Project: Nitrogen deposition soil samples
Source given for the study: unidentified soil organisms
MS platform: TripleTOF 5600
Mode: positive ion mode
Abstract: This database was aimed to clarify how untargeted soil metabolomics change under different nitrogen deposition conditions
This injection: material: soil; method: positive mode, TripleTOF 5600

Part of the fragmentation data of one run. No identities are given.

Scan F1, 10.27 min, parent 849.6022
m/z       相対強度
161.1399  188
348.2820  414
355.0647  698
364.3629  1414
366.3066  709
378.3017  1152
381.3800  2241
408.3149  1047
423.3652  457
426.3246  764
429.0966  307
645.6185  2634
645.6504  1317
669.5464  3257
687.5513  2524
687.5865  583
726.5959  4590
726.6282  998
813.5899  634
831.6136  641
832.5652  854
832.6691  641
849.6149  10000

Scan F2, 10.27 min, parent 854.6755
m/z       相対強度
125.0947  732
137.1300  1278
149.1352  533
212.1499  1272
576.5082  2097
577.5035  2098
577.5256  2098
638.5777  552
656.5803  1678
801.6165  7725
818.6489  1249
819.5989  3125
819.6227  10000
819.6805  2188
836.5517  1263
836.7028  2527

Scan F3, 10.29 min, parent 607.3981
m/z       相対強度
264.1771  2768
310.3210  750
313.2753  3014
383.1595  7502
439.1897  892
495.2596  4739
551.3223  10000
572.4308  1018
589.4694  3101

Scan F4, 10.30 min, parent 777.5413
m/z       相対強度
81.0735   538
133.1003  1035
185.1338  814
195.0322  1252
276.2690  1988
384.3237  1758
385.3198  2346
386.3323  1762
615.5011  2225
666.5705  3087
726.5249  3224
759.5521  7415
777.5497  10000

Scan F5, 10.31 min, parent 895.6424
m/z       相対強度
116.9650  1490
134.9781  371
195.0358  8818
384.3259  1775
388.2691  1470
401.3535  1388
665.5644  825
665.5966  6011
683.6131  1115
701.6082  5630
701.6387  2258
877.6775  1262
878.6235  1263
880.6489  948
880.6971  1265
895.6484  10000

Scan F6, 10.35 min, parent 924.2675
m/z       相対強度
207.0331  408
221.0859  514
223.0674  706
267.0026  591
281.0497  2205
295.0983  433
341.0174  2800
341.0336  1083
355.0701  10000
371.1010  6167
415.0361  707
429.0903  5010
445.1176  3918
503.0992  1268
519.1448  790
577.1376  606
873.2075  745
889.2299  1737
889.6390  705
906.6445  575
924.2573  6611

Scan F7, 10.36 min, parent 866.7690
m/z       相対強度
121.0661  1094
411.3601  10000
433.3362  415
433.3523  2354
456.4210  995
641.4204  674
843.5297  580
849.6716  776
866.7667  1175

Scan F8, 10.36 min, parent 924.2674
m/z       相対強度
223.0630  737
267.0004  997
281.0485  1993
297.0800  611
341.0166  3096
355.0714  10000
371.0999  7651
415.0395  659
429.0883  6367
445.0924  421
445.1196  3706
503.1031  1140
519.1371  1327
889.2027  795
889.2408  1852
924.2649  8994

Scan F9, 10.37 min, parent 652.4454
m/z       相対強度
95.0836   574
339.2892  2487
353.2647  830
383.1404  1249
439.1888  924
439.2079  926
495.2595  8394
511.4969  833
551.3229  4812
551.3594  458
607.3842  10000
607.4321  908
617.5146  3940
634.6351  1237
652.4505  7417

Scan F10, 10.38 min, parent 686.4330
m/z       相対強度
80.0516   1740
105.0707  537
327.0791  497
383.1453  493
384.3297  627
385.3389  1589
386.3428  3560
387.3444  2408
401.3558  754
402.3546  780
403.3702  1509
404.3665  1080
495.2664  1375
551.3271  671
607.3915  958
668.6210  10000
669.5886  663
669.6291  1830
686.4413  1798

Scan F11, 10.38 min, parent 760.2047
m/z       相対強度
355.0638  414
384.3271  4678
401.3470  3020
665.5961  10000
683.5917  695
683.6189  1360
701.6230  4417
706.5815  648
706.6382  432

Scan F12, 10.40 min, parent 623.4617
m/z       相対強度
145.1039  245
211.0940  1545
327.0719  1105
439.1994  1067
495.2574  1473
526.4808  467
546.4935  238
588.4934  494
605.4496  751
605.5289  1127
605.5729  1002
607.3839  4258
607.4252  251
623.4547  10000
